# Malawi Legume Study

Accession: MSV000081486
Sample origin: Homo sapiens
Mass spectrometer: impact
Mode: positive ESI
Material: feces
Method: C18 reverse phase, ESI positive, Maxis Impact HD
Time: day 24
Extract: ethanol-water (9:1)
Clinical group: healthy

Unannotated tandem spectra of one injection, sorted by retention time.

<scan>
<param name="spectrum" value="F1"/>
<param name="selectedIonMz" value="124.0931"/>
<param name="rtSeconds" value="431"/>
<ions>
<pt mz="124.0937" intensity="999"/>
<pt mz="115.9695" intensity="135"/>
<pt mz="99.9558" intensity="55"/>
<pt mz="115.9509" intensity="41"/>
</ions>
</scan>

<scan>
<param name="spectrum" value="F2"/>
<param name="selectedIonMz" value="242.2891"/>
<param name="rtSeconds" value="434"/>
<ions>
<pt mz="242.2881" intensity="999"/>
<pt mz="123.1084" intensity="73"/>
<pt mz="219.0696" intensity="73"/>
<pt mz="188.9852" intensity="68"/>
<pt mz="194.9141" intensity="56"/>
<pt mz="158.0730" intensity="49"/>
<pt mz="207.0008" intensity="44"/>
<pt mz="217.9704" intensity="44"/>
<pt mz="85.1049" intensity="41"/>
</ions>
</scan>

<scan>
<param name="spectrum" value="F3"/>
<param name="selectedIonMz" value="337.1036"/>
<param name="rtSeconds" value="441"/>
<ions>
<pt mz="337.1082" intensity="999"/>
<pt mz="264.2700" intensity="71"/>
<pt mz="335.1495" intensity="71"/>
<pt mz="265.2752" intensity="68"/>
<pt mz="332.2201" intensity="68"/>
<pt mz="114.0997" intensity="65"/>
<pt mz="272.8794" intensity="65"/>
<pt mz="293.9020" intensity="65"/>
<pt mz="131.0941" intensity="53"/>
</ions>
</scan>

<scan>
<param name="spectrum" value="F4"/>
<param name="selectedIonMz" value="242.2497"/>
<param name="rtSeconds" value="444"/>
<ions>
<pt mz="242.2527" intensity="999"/>
<pt mz="90.9840" intensity="78"/>
<pt mz="187.0974" intensity="61"/>
<pt mz="224.2505" intensity="41"/>
<pt mz="216.1319" intensity="39"/>
</ions>
</scan>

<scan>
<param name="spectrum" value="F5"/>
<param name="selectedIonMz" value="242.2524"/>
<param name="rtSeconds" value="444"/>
<ions>
<pt mz="242.2489" intensity="999"/>
<pt mz="111.1297" intensity="125"/>
<pt mz="226.0973" intensity="105"/>
<pt mz="97.1055" intensity="95"/>
<pt mz="184.1142" intensity="95"/>
<pt mz="194.9515" intensity="90"/>
</ions>
</scan>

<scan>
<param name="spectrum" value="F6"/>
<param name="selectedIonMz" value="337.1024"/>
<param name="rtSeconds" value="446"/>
<ions>
<pt mz="335.2170" intensity="999"/>
<pt mz="121.1102" intensity="764"/>
<pt mz="157.1325" intensity="627"/>
<pt mz="83.0914" intensity="588"/>
<pt mz="203.9321" intensity="568"/>
<pt mz="124.1251" intensity="549"/>
<pt mz="149.0242" intensity="510"/>
<pt mz="178.0773" intensity="470"/>
<pt mz="207.1056" intensity="412"/>
<pt mz="303.2396" intensity="372"/>
<pt mz="200.9578" intensity="353"/>
<pt mz="278.8809" intensity="313"/>
</ions>
</scan>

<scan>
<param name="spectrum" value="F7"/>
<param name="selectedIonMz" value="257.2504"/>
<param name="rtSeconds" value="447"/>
<ions>
<pt mz="257.2489" intensity="999"/>
<pt mz="139.1194" intensity="102"/>
<pt mz="89.0747" intensity="100"/>
<pt mz="80.9535" intensity="79"/>
<pt mz="89.0631" intensity="66"/>
<pt mz="167.1408" intensity="61"/>
<pt mz="237.2386" intensity="61"/>
<pt mz="191.1745" intensity="57"/>
<pt mz="177.1564" intensity="55"/>
<pt mz="97.0706" intensity="53"/>
<pt mz="140.1222" intensity="53"/>
<pt mz="145.1152" intensity="53"/>
<pt mz="95.0914" intensity="51"/>
<pt mz="109.1077" intensity="51"/>
</ions>
</scan>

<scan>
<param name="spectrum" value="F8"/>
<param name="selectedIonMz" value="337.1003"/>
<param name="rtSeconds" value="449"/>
<ions>
<pt mz="337.1049" intensity="999"/>
<pt mz="331.2165" intensity="155"/>
<pt mz="296.1683" intensity="83"/>
<pt mz="154.1363" intensity="59"/>
<pt mz="150.1409" intensity="53"/>
<pt mz="335.2114" intensity="53"/>
<pt mz="267.1237" intensity="51"/>
<pt mz="137.1040" intensity="47"/>
<pt mz="276.9514" intensity="47"/>
<pt mz="137.1425" intensity="45"/>
<pt mz="151.1563" intensity="41"/>
<pt mz="335.2598" intensity="41"/>
<pt mz="138.0217" intensity="39"/>
<pt mz="275.1989" intensity="39"/>
</ions>
</scan>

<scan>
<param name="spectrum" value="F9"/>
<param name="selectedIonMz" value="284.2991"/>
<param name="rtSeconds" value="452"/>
<ions>
<pt mz="284.2993" intensity="999"/>
<pt mz="80.9517" intensity="132"/>
<pt mz="135.1212" intensity="111"/>
<pt mz="239.1886" intensity="100"/>
<pt mz="83.0942" intensity="97"/>
<pt mz="177.1647" intensity="86"/>
<pt mz="125.1013" intensity="81"/>
<pt mz="97.1075" intensity="70"/>
<pt mz="81.0754" intensity="67"/>
<pt mz="216.9070" intensity="67"/>
<pt mz="271.1261" intensity="67"/>
<pt mz="225.0429" intensity="65"/>
<pt mz="247.2560" intensity="65"/>
<pt mz="139.1122" intensity="62"/>
</ions>
</scan>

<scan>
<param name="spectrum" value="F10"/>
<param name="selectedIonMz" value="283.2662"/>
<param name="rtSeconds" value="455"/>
<ions>
<pt mz="97.1066" intensity="999"/>
<pt mz="121.1065" intensity="973"/>
<pt mz="265.2536" intensity="602"/>
<pt mz="113.1378" intensity="577"/>
<pt mz="209.1958" intensity="525"/>
<pt mz="83.0933" intensity="500"/>
<pt mz="264.1320" intensity="461"/>
<pt mz="181.0981" intensity="448"/>
<pt mz="265.2874" intensity="435"/>
<pt mz="151.1549" intensity="397"/>
<pt mz="240.2755" intensity="384"/>
<pt mz="186.8921" intensity="371"/>
<pt mz="80.9578" intensity="359"/>
<pt mz="200.9677" intensity="359"/>
</ions>
</scan>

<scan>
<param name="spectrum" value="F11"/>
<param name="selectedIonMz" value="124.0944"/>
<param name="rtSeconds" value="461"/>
<ions>
<pt mz="124.0935" intensity="999"/>
<pt mz="116.9779" intensity="67"/>
<pt mz="99.9545" intensity="64"/>
<pt mz="82.0714" intensity="45"/>
<pt mz="84.0639" intensity="45"/>
<pt mz="115.9705" intensity="36"/>
</ions>
</scan>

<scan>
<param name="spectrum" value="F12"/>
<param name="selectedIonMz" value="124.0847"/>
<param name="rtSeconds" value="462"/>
<ions>
<pt mz="83.0652" intensity="999"/>
</ions>
</scan>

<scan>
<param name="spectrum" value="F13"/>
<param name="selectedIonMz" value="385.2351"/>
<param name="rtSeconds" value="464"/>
<ions>
<pt mz="385.2357" intensity="999"/>
<pt mz="338.3514" intensity="109"/>
<pt mz="339.3633" intensity="103"/>
<pt mz="285.8261" intensity="90"/>
<pt mz="123.1222" intensity="84"/>
<pt mz="247.8840" intensity="84"/>
<pt mz="107.9722" intensity="74"/>
<pt mz="340.3029" intensity="74"/>
<pt mz="256.1578" intensity="71"/>
<pt mz="321.3125" intensity="67"/>
<pt mz="269.1912" intensity="61"/>
<pt mz="318.2094" intensity="58"/>
<pt mz="338.3141" intensity="58"/>
<pt mz="383.2232" intensity="58"/>
</ions>
</scan>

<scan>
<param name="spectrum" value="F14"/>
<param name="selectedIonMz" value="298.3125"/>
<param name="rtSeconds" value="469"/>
<ions>
<pt mz="298.3138" intensity="999"/>
<pt mz="164.0775" intensity="108"/>
<pt mz="85.1052" intensity="99"/>
<pt mz="141.0749" intensity="99"/>
<pt mz="257.2698" intensity="99"/>
<pt mz="214.9032" intensity="80"/>
<pt mz="172.0954" intensity="70"/>
<pt mz="233.8948" intensity="67"/>
<pt mz="251.2270" intensity="57"/>
<pt mz="256.1148" intensity="57"/>
<pt mz="182.8811" intensity="54"/>
<pt mz="280.1167" intensity="51"/>
</ions>
</scan>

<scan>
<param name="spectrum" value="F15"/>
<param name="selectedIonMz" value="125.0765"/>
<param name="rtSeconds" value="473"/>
<ions>
<pt mz="125.0756" intensity="999"/>
<pt mz="115.9702" intensity="941"/>
<pt mz="107.0659" intensity="622"/>
<pt mz="83.0655" intensity="405"/>
</ions>
</scan>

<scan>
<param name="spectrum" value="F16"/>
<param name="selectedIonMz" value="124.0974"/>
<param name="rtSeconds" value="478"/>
<ions>
<pt mz="107.0682" intensity="999"/>
<pt mz="115.9723" intensity="697"/>
<pt mz="80.0785" intensity="651"/>
</ions>
</scan>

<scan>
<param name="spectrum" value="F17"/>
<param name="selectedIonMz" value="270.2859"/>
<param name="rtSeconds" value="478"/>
<ions>
<pt mz="270.2831" intensity="999"/>
<pt mz="229.1815" intensity="95"/>
<pt mz="252.2758" intensity="89"/>
<pt mz="207.1234" intensity="82"/>
<pt mz="253.2720" intensity="78"/>
<pt mz="121.0698" intensity="75"/>
<pt mz="194.0045" intensity="61"/>
<pt mz="259.8850" intensity="58"/>
<pt mz="173.1008" intensity="55"/>
</ions>
</scan>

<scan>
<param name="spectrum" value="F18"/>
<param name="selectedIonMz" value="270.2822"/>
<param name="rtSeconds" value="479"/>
<ions>
<pt mz="270.2806" intensity="999"/>
<pt mz="80.9546" intensity="38"/>
<pt mz="260.9347" intensity="36"/>
</ions>
</scan>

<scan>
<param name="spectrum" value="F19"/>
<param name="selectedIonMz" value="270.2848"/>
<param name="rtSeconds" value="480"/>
<ions>
<pt mz="270.2841" intensity="999"/>
<pt mz="230.1458" intensity="120"/>
<pt mz="218.8732" intensity="82"/>
<pt mz="134.9940" intensity="80"/>
<pt mz="251.2384" intensity="66"/>
<pt mz="137.0945" intensity="64"/>
<pt mz="93.0714" intensity="61"/>
<pt mz="82.9560" intensity="58"/>
<pt mz="135.0345" intensity="56"/>
</ions>
</scan>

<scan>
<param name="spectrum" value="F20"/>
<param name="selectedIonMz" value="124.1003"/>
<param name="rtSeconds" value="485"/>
<ions>
<pt mz="116.9810" intensity="999"/>
<pt mz="83.0660" intensity="619"/>
<pt mz="116.9489" intensity="500"/>
<pt mz="121.0088" intensity="460"/>
<pt mz="82.0723" intensity="420"/>
</ions>
</scan>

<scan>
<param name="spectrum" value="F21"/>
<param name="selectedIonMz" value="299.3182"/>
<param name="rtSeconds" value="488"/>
<ions>
<pt mz="299.3188" intensity="999"/>
<pt mz="192.8844" intensity="267"/>
<pt mz="297.2525" intensity="260"/>
<pt mz="109.1068" intensity="252"/>
<pt mz="230.1138" intensity="212"/>
<pt mz="208.1818" intensity="197"/>
<pt mz="226.1206" intensity="197"/>
<pt mz="176.0016" intensity="181"/>
<pt mz="252.9408" intensity="173"/>
<pt mz="173.1131" intensity="165"/>
<pt mz="252.8869" intensity="165"/>
<pt mz="238.0623" intensity="157"/>
<pt mz="253.9042" intensity="157"/>
<pt mz="144.1432" intensity="149"/>
</ions>
</scan>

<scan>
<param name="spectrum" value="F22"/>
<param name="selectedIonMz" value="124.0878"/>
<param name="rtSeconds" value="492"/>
<ions>
<pt mz="84.0494" intensity="999"/>
<pt mz="92.9552" intensity="999"/>
</ions>
</scan>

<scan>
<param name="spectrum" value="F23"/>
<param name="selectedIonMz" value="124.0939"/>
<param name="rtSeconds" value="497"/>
<ions>
<pt mz="124.0926" intensity="999"/>
<pt mz="106.0795" intensity="35"/>
<pt mz="84.0514" intensity="30"/>
<pt mz="83.0675" intensity="27"/>
<pt mz="115.9682" intensity="24"/>
</ions>
</scan>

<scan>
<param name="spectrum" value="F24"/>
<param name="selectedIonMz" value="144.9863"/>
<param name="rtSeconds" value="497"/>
<ions>
<pt mz="121.9718" intensity="999"/>
<pt mz="144.9871" intensity="275"/>
<pt mz="123.9714" intensity="161"/>
<pt mz="135.9993" intensity="102"/>
<pt mz="121.9467" intensity="52"/>
<pt mz="122.9777" intensity="50"/>
<pt mz="132.9552" intensity="50"/>
<pt mz="131.9675" intensity="45"/>
<pt mz="135.9733" intensity="40"/>
</ions>
</scan>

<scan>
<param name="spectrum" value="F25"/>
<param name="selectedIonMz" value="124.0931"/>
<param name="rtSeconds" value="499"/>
<ions>
<pt mz="124.0929" intensity="999"/>
<pt mz="83.0666" intensity="28"/>
<pt mz="115.9699" intensity="24"/>
<pt mz="116.9829" intensity="17"/>
<pt mz="107.0651" intensity="16"/>
</ions>
</scan>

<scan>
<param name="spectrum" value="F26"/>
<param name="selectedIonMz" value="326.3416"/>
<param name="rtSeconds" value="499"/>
<ions>
<pt mz="326.3457" intensity="999"/>
<pt mz="284.2972" intensity="522"/>
<pt mz="185.8932" intensity="150"/>
<pt mz="184.8952" intensity="122"/>
<pt mz="90.9806" intensity="103"/>
<pt mz="120.9942" intensity="94"/>
<pt mz="168.0868" intensity="92"/>
<pt mz="283.1628" intensity="92"/>
<pt mz="285.2943" intensity="89"/>
<pt mz="193.8808" intensity="83"/>
<pt mz="281.9167" intensity="78"/>
<pt mz="261.8897" intensity="69"/>
<pt mz="269.1327" intensity="67"/>
<pt mz="282.3210" intensity="67"/>
</ions>
</scan>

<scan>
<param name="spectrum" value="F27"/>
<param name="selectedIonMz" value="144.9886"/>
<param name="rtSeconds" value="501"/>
<ions>
<pt mz="121.9717" intensity="999"/>
<pt mz="144.9874" intensity="647"/>
<pt mz="123.9639" intensity="124"/>
<pt mz="131.9715" intensity="97"/>
<pt mz="118.9720" intensity="54"/>
<pt mz="116.9774" intensity="45"/>
<pt mz="117.9891" intensity="41"/>
</ions>
</scan>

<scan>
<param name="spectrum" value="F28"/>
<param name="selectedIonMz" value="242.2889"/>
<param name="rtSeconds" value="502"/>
<ions>
<pt mz="242.2882" intensity="999"/>
<pt mz="85.1105" intensity="95"/>
<pt mz="184.8941" intensity="80"/>
<pt mz="228.8974" intensity="68"/>
<pt mz="90.9883" intensity="59"/>
<pt mz="216.1276" intensity="53"/>
<pt mz="130.0448" intensity="50"/>
<pt mz="107.9730" intensity="47"/>
</ions>
</scan>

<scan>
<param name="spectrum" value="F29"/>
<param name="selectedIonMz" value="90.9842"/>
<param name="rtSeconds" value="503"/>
<ions>
<pt mz="88.0114" intensity="999"/>
<pt mz="79.0071" intensity="230"/>
<pt mz="89.0073" intensity="230"/>
<pt mz="84.9519" intensity="122"/>
</ions>
</scan>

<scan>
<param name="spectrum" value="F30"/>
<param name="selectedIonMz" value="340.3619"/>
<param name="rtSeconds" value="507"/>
<ions>
<pt mz="340.3600" intensity="999"/>
<pt mz="321.3116" intensity="138"/>
<pt mz="338.3434" intensity="131"/>
<pt mz="303.3071" intensity="108"/>
<pt mz="85.1081" intensity="104"/>
<pt mz="82.9515" intensity="94"/>
<pt mz="86.1143" intensity="87"/>
<pt mz="310.3119" intensity="84"/>
<pt mz="338.1165" intensity="71"/>
<pt mz="175.9596" intensity="67"/>
<pt mz="80.9544" intensity="61"/>
<pt mz="317.0023" intensity="61"/>
<pt mz="184.8900" intensity="57"/>
<pt mz="272.8225" intensity="54"/>
</ions>
</scan>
